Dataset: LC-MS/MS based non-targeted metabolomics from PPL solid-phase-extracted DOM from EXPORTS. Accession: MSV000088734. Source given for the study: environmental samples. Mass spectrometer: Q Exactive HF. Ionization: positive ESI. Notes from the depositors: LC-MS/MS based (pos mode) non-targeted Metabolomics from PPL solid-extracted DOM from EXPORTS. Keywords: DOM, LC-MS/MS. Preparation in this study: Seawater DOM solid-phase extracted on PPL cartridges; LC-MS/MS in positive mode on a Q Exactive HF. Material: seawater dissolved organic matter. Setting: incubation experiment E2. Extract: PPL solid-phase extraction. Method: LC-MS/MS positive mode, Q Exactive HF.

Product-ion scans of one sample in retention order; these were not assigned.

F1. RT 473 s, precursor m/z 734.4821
74.097/100 147.186/9 183.163/30 185.159/29 190.798/5 217.790/20 237.108/5 303.323/7 445.688/5

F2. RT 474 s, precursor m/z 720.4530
52.921/5 57.939/6 74.097/100 147.169/6 216.804/25 216.830/14 303.311/10 303.344/8 440.210/6 461.969/6

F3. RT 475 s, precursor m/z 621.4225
74.097/100 147.186/11 183.162/54 185.159/14 217.763/9 303.322/3

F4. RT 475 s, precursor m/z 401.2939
74.097/100 107.086/2 109.102/2 133.101/2 135.081/2 147.186/4 167.063/2 183.163/11 213.127/2 355.150/2

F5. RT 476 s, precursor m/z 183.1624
56.943/2 57.034/3 57.071/8 69.070/2 72.938/10 74.097/100 81.071/3 90.948/4 95.086/3 98.984/3 109.102/3 113.964/20 118.968/3 123.081/3 123.117/4 131.974/10 141.921/4 141.959/4 155.086/3 155.975/2 159.946/3 159.969/6 168.093/3 177.957/2

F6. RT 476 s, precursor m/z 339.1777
85.980/5 95.086/6 107.086/6 121.101/6 145.100/8 155.085/6 247.110/8 266.085/5 303.312/13 303.351/10 339.178/100

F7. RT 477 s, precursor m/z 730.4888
74.097/100 147.186/15 183.162/92 185.159/17 217.277/6 292.228/5 294.227/2 303.337/2 401.295/2 403.292/3

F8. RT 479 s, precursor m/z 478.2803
57.071/11 64.035/3 66.917/3 74.097/100

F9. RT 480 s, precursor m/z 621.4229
74.097/100 147.185/9 183.162/51 185.159/11 217.970/5 217.995/3 303.337/2

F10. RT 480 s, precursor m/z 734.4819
74.097/100 74.993/3 91.863/4 147.185/10 183.162/55 184.165/7 185.159/44 218.052/6 218.076/11 256.959/3 294.227/4 303.334/6 309.699/3 461.402/4

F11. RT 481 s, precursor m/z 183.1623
56.943/3 57.071/9 72.938/9 74.097/100 81.070/4 90.948/4 95.086/4 97.969/2 98.985/3 113.964/18 118.968/3 131.975/10 141.921/3 141.959/3 148.977/2 154.991/3 155.085/4 155.975/4 159.946/3 159.969/6 168.093/2 177.956/3

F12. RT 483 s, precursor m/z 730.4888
74.097/100 147.186/12 183.162/89 185.159/18 220.887/3 292.228/4 294.225/3 401.296/2 403.291/3
